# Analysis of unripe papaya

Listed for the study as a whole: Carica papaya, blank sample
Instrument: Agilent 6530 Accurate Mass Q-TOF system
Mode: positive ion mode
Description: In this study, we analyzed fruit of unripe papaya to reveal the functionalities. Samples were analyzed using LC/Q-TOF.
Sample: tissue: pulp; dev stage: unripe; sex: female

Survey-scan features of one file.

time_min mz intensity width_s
34.68 261.108 1.9e3 14
34.68 410.369 1.5e3 9
34.70 304.295 1.5e3 10
34.72 427.372 1.4e3 1
34.74 230.246 1.4e3 20
34.74 449.328 1.3e3 9
34.75 441.302 2.2e3 9
34.76 404.160 1.3e3 5
34.76 388.392 1.4e3 5
34.78 419.472 1.9e3 2
34.82 261.111 1.5e3 3
34.82 336.306 1.4e3 5
34.82 326.303 1.3e3 6
34.83 482.401 2.4e3 13
34.83 452.330 1.8e3 3
34.83 427.371 1.6e3 1
34.85 178.126 1.3e3 2
34.85 388.386 1.3e3 2
34.85 281.152 1.4e3 3
34.86 137.059 2.7e3 5
34.86 251.045 1.4e3 5
34.86 283.172 1.8e3 5
34.86 158.081 1.5e3 9
34.87 777.578 1.4e3 12
34.88 245.115 1.9e3 5
34.89 193.134 1.6e3 3
34.89 226.182 1.4e3 3
34.89 343.208 3.1e3 5
34.89 172.095 2.7e3 2
34.89 117.092 1.5e3 11
34.89 457.269 1.5e3 7
34.89 280.259 1.4e3 8
34.89 244.188 1.4e3 17
34.90 419.471 2.2e3 15
34.90 759.217 1.5e3 39
34.90 975.558 1.4e3 11
34.90 537.532 1.4e3 2
34.90 275.162 1.4e3 9
34.90 199.166 1.3e3 11
34.90 427.363 1.7e3 4
34.91 268.261 1.7e3 9
34.92 776.573 3.2e3 41
34.92 421.320 3.5e3 38
34.92 130.050 2.4e3 10
34.92 758.216 2.2e3 31
34.93 449.335 1.4e3 7
34.93 796.579 1.3e3 17
34.93 448.358 1.4e3 7
34.94 452.325 2.0e3 5
34.94 230.244 1.3e3 9
34.94 284.329 1.5e3 11
34.95 59.058 2.1e3 43
34.95 482.396 1.3e3 2
34.95 777.576 1.5e3 28
34.95 453.320 1.4e3 9
34.96 438.375 3.8e3 15
34.96 441.299 2.3e3 9
35.00 427.370 1.6e3 11
35.01 352.312 1.4e3 21
35.02 457.273 1.5e3 4
35.02 427.309 1.5e3 12
35.03 151.096 1.7e3 7
35.04 205.084 1.6e3 22
35.04 484.380 1.3e3 14
35.04 427.375 1.8e3 3
35.04 441.302 1.8e3 6
35.05 438.378 2.2e3 6
35.05 403.231 2.1e3 25
35.06 392.285 1.5e3 21
35.06 172.096 2.6e3 9
35.07 366.406 1.6e3 20
35.07 230.246 1.3e3 6
35.07 333.298 2.3e3 10
35.07 172.097 2.2e3 17
35.07 427.368 1.9e3 4
35.07 450.354 3.1e3 38
35.07 477.364 1.9e3 38
35.07 395.352 1.4e3 13
35.08 289.267 2.0e3 2
35.09 392.283 1.3e3 3
35.10 289.270 2.5e3 11
35.10 306.296 1.9e3 12
35.10 261.109 1.7e3 15
35.10 117.091 1.3e3 17
35.12 452.329 1.8e3 8
35.12 351.326 1.3e3 11
35.14 441.309 1.5e3 2
35.14 477.363 1.7e3 9
35.14 392.287 1.4e3 5
35.15 903.572 3.3e3 26
35.15 158.081 1.3e3 13
35.15 427.361 2.0e3 3
35.16 107.070 3.1e3 12
35.16 403.228 1.8e3 3
35.17 457.270 1.3e3 6
35.19 452.321 1.8e3 6
35.19 130.158 1.9e3 36
35.19 441.304 1.7e3 7
35.19 759.216 2.0e3 22
35.20 544.453 2.8e3 24
35.20 405.296 1.5e3 4
35.22 760.215 1.7e3 27
35.23 261.108 1.6e3 1
35.23 392.287 1.6e3 8
35.23 511.515 2.3e3 4
35.24 226.178 1.5e3 30
35.27 427.372 1.8e3 5
35.28 452.329 1.6e3 5
35.29 155.150 1.3e3 10
35.29 205.087 1.3e3 2
35.30 785.588 3.2e3 7
35.31 902.576 3.2e3 16
35.31 421.323 1.9e3 2
35.31 575.501 1.6e3 13
35.31 604.455 1.6e3 2
35.32 471.335 1.8e3 3
35.32 705.509 1.6e3 2
35.34 59.060 3.1e3 10
35.34 442.270 2.5e3 2
35.34 443.287 2.0e3 5
35.34 233.118 1.3e3 4
35.34 438.375 1.3e3 7
35.35 296.128 2.7e3 6
35.35 101.071 2.2e3 5
35.36 401.240 2.0e3 4
35.36 452.325 1.8e3 2
35.36 668.614 2.0e3 15
35.36 932.628 2.6e3 18
35.37 121.051 1.8e3 1
35.38 403.237 1.4e3 3
35.39 228.196 2.4e3 6
35.39 546.491 2.1e3 3
35.39 452.331 1.4e3 2
35.40 937.588 1.6e3 20
35.40 350.329 1.3e3 2
35.41 172.102 2.0e3 2
35.41 716.524 1.8e3 15
35.42 668.624 1.9e3 4
35.42 130.158 1.7e3 3
35.43 121.051 1.9e3 1
35.43 350.324 1.4e3 2
35.43 427.374 1.6e3 6
35.44 171.149 2.2e3 1
35.44 668.617 2.5e3 15
35.44 350.329 1.5e3 2
35.44 452.329 1.5e3 3
35.44 392.289 1.4e3 10
35.44 394.352 1.3e3 7
35.44 172.100 2.2e3 5
35.44 600.447 1.6e3 3
35.44 522.594 1.4e3 17
35.46 107.070 1.4e3 5
35.46 537.531 1.8e3 36
35.46 758.218 3.2e3 33
35.47 783.572 2.5e3 19
35.47 427.372 1.6e3 1
35.47 933.631 1.4e3 15
35.47 477.370 1.9e3 5
35.48 256.267 1.4e3 3
35.48 396.334 1.3e3 9
35.48 350.326 1.3e3 5
35.49 760.220 2.0e3 15
35.49 130.159 1.5e3 9
35.49 226.180 1.4e3 8
35.51 933.631 1.3e3 11
35.51 228.195 2.5e3 22
35.51 452.325 1.8e3 3
35.51 427.361 1.7e3 2
35.51 544.455 3.6e3 8
35.52 544.462 2.9e3 3
35.52 698.576 1.4e3 14
35.53 922.009 2.9e3 1
35.53 450.358 1.9e3 8
35.53 172.098 2.1e3 1
35.53 291.198 1.5e3 4
35.53 537.534 1.6e3 3
35.54 421.322 2.9e3 9
35.54 477.364 2.1e3 7
35.54 312.362 2.0e3 11
35.54 776.578 1.4e3 5
35.55 268.263 1.7e3 4
35.57 544.455 2.9e3 3
35.57 321.206 2.8e3 3
35.57 311.164 3.4e3 4
35.57 172.095 1.8e3 1
35.58 171.149 2.4e3 14
35.58 275.161 1.3e3 2
35.58 758.217 2.8e3 12
35.58 450.354 1.8e3 7
35.58 341.395 1.7e3 3
35.58 457.276 1.4e3 2
35.58 327.250 1.5e3 1
35.59 421.320 3.1e3 13
35.59 537.529 1.6e3 9
35.60 456.288 1.7e3 6
35.60 226.179 1.3e3 7
35.60 392.290 1.6e3 3
35.61 716.524 2.5e3 14
35.61 477.368 1.8e3 2
35.61 932.626 1.8e3 7
35.61 172.100 1.8e3 2
35.61 130.160 1.3e3 1
35.61 161.061 2.5e3 2
35.62 502.409 2.2e3 10
35.63 490.398 2.0e3 4
35.63 311.162 1.8e3 1
35.63 452.328 1.7e3 2
35.63 346.980 1.4e3 6
35.63 545.458 1.4e3 18
35.63 427.366 1.9e3 1
35.63 163.130 2.6e3 4
35.63 502.403 2.1e3 2
35.64 292.198 1.6e3 2
35.64 457.279 1.4e3 3
35.64 477.363 1.6e3 3
35.64 130.159 1.6e3 6
35.65 452.336 1.4e3 2
35.65 180.074 1.3e3 6
35.67 121.051 2.0e3 2
35.67 392.289 1.4e3 2
35.67 760.221 1.4e3 2
35.68 493.351 1.6e3 9
35.68 963.595 1.7e3 8
35.68 484.382 1.3e3 8
35.68 421.327 2.7e3 2
35.69 327.255 3.6e3 2
35.70 371.432 1.7e3 7
35.70 456.285 1.3e3 8
35.70 405.297 1.3e3 21
35.71 239.126 2.7e3 2
35.71 959.646 2.3e3 14
35.71 760.212 1.3e3 2
35.72 403.229 1.3e3 2
35.72 544.454 3.0e3 11
35.72 172.095 1.4e3 3
35.73 727.598 2.4e3 5
35.73 312.360 1.7e3 9
35.73 717.523 1.4e3 3
35.75 331.282 3.9e3 6
35.75 313.274 1.5e3 4
35.77 127.147 1.5e3 13
35.77 247.239 1.5e3 5
35.77 716.524 2.6e3 28
35.77 452.323 1.5e3 1
35.78 163.077 2.8e3 3
35.78 198.186 1.5e3 5
35.79 239.130 2.3e3 3
35.79 247.244 1.7e3 2
35.79 758.230 1.6e3 1
35.79 312.365 1.4e3 3
35.80 292.198 4.0e3 4
35.80 429.374 2.1e3 4
35.80 228.199 1.5e3 1
35.80 155.108 1.4e3 4
35.80 774.567 1.4e3 7
35.82 114.091 1.5e3 9
35.83 163.133 1.5e3 6
35.84 403.231 1.9e3 22
35.84 452.321 1.3e3 2
35.84 230.244 1.3e3 3
35.84 205.085 1.3e3 13
35.85 328.255 1.5e3 18
35.86 490.397 3.9e3 29
35.87 452.326 1.6e3 5
35.88 471.346 1.4e3 5
35.89 228.195 2.7e3 9
35.89 427.368 2.3e3 4
35.89 776.573 1.5e3 29
35.89 275.163 2.3e3 16
35.89 516.420 1.6e3 5
35.90 399.234 3.4e3 26
35.90 544.452 2.4e3 13
35.90 279.222 1.4e3 9
35.91 452.321 1.5e3 2
35.91 278.210 2.4e3 5
35.91 457.273 1.5e3 6
35.91 226.179 1.4e3 6
35.92 785.582 2.9e3 11
35.92 338.266 2.3e3 6
35.92 477.367 1.8e3 4
35.92 59.060 2.3e3 8
35.92 281.246 1.4e3 5
35.92 456.292 1.4e3 2
35.94 529.415 2.0e3 9
35.95 477.364 2.7e3 5
35.95 441.307 1.9e3 3
35.95 774.563 1.6e3 10
35.95 502.405 2.4e3 9
35.95 403.231 2.0e3 18
35.95 127.147 1.8e3 21
35.96 783.567 2.7e3 13
35.96 172.095 2.1e3 11
35.96 444.388 1.3e3 8
35.96 476.353 1.3e3 5
35.97 279.226 1.3e3 2
35.97 127.109 1.3e3 6
35.98 392.287 2.1e3 40
35.99 161.060 1.8e3 2
35.99 226.178 1.5e3 2
36.00 457.272 1.3e3 6
36.02 502.406 3.1e3 18
36.02 275.163 2.2e3 16
36.02 509.322 1.9e3 13
36.03 284.282 1.8e3 6
36.03 130.050 1.8e3 19
36.03 452.318 1.6e3 4
36.03 516.420 1.5e3 10
36.03 441.306 1.9e3 5
36.04 279.157 3.5e3 42
36.04 450.353 2.2e3 26
36.05 493.349 2.2e3 26
36.06 563.546 1.7e3 8
36.06 186.146 1.3e3 6
36.06 230.245 1.6e3 22
36.06 405.299 1.5e3 3
36.07 284.287 1.8e3 4
36.08 115.085 1.4e3 6
36.09 449.332 1.3e3 10
36.11 172.133 2.3e3 5
36.11 452.317 1.5e3 3
36.11 638.602 1.5e3 28
36.11 457.278 1.3e3 8
36.12 516.421 1.3e3 26
36.12 172.095 1.9e3 5
36.13 405.291 1.3e3 6
36.14 427.371 2.5e3 41
36.17 672.524 1.7e3 10
36.17 540.442 1.3e3 11
36.19 172.134 1.4e3 2
36.19 716.524 1.8e3 6
36.20 452.376 2.6e3 2
36.20 783.569 1.3e3 9
36.21 130.158 1.9e3 34
36.21 405.293 1.3e3 2
36.22 354.334 3.4e3 10
36.22 412.381 1.4e3 3
36.24 408.365 3.0e3 19
36.24 412.385 1.6e3 5
36.24 496.417 2.1e3 19
36.25 452.384 2.7e3 5
36.25 449.329 1.5e3 15
36.26 312.360 1.9e3 16
36.26 628.370 1.8e3 8
36.27 444.389 1.3e3 6
36.27 336.319 1.7e3 11
36.28 364.339 3.1e3 17
36.28 628.494 2.3e3 7
36.28 412.383 1.5e3 4
36.28 230.248 1.3e3 8
36.28 629.480 1.3e3 5
36.29 205.085 1.3e3 10
36.29 452.317 1.7e3 2
36.29 716.527 1.5e3 18
36.30 629.475 1.3e3 1
36.31 308.290 1.9e3 6
36.31 327.250 1.5e3 3
36.32 452.379 2.7e3 3
36.34 285.219 1.5e3 7
36.34 698.584 1.4e3 36
36.34 512.499 3.8e3 5
36.35 163.130 2.9e3 44
36.35 405.289 1.3e3 3
36.35 107.070 1.4e3 19
36.36 452.386 2.2e3 2
36.36 405.292 1.4e3 2
36.36 493.356 1.3e3 18
36.36 399.234 1.9e3 20
36.37 584.470 2.3e3 8
36.38 389.265 1.3e3 4
36.41 405.296 1.4e3 5
36.41 684.547 1.3e3 2
36.41 155.151 1.3e3 6
36.42 616.463 1.3e3 26
36.42 347.310 1.3e3 3
36.43 392.286 1.9e3 8
36.44 403.235 1.4e3 2
36.46 130.050 1.8e3 12
36.46 312.359 1.7e3 14
36.47 477.370 1.3e3 3
36.48 372.099 2.5e3 5
36.48 537.145 1.4e3 4
36.48 370.428 1.3e3 16
36.49 540.444 3.0e3 8
36.49 373.093 1.6e3 4
36.50 452.355 1.6e3 4
36.51 427.368 2.3e3 6
36.51 172.097 2.2e3 32
36.51 392.285 2.1e3 9
36.51 785.583 1.4e3 15
36.51 270.278 3.1e3 5
36.53 155.150 1.4e3 9
36.53 449.333 1.4e3 6
36.55 440.356 1.4e3 7
36.55 433.327 1.4e3 4
36.56 496.417 3.4e3 8
36.56 477.364 1.3e3 7
36.56 658.520 3.8e3 34
36.56 279.157 2.7e3 29
36.56 782.565 1.4e3 17
36.57 628.372 1.7e3 17
